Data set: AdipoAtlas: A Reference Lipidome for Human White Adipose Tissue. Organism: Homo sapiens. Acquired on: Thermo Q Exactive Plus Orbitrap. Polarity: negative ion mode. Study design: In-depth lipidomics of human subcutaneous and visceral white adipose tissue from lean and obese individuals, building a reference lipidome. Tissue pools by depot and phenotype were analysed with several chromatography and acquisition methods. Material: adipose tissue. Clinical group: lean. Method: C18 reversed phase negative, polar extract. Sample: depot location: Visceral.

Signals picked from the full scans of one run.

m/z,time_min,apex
406.346,5.75,3.6e4
356.924,5.80,4.6e4
176.979,5.81,4.0e4
239.949,5.83,6.6e4
388.343,5.83,5.2e4
542.337,5.86,3.6e4
608.318,5.87,8.8e4
540.331,5.89,7.0e5
590.346,5.89,5.6e4
676.305,5.90,3.9e4
381.232,5.93,1.6e5
509.288,5.96,8.8e4
382.235,5.96,3.7e4
234.761,5.96,4.9e4
288.936,6.01,1.1e5
650.868,6.02,6.0e4
243.953,6.02,4.7e4
271.228,6.06,9.5e4
230.766,6.06,6.1e4
232.764,6.07,6.1e4
178.978,6.11,1.0e6
386.197,6.11,1.3e5
255.233,6.11,5.2e4
492.354,6.11,4.5e4
288.936,6.15,9.0e4
641.378,6.16,1.0e5
709.365,6.16,5.3e4
527.348,6.16,3.9e4
573.390,6.18,7.8e5
425.258,6.18,1.0e5
360.276,6.19,5.5e4
642.381,6.19,3.4e4
572.384,6.23,5.1e4
566.346,6.24,2.1e5
473.282,6.24,1.6e5
485.338,6.27,4.0e4
598.289,6.31,5.5e4
469.284,6.32,5.4e4
269.212,6.33,6.3e4
738.276,6.33,4.6e4
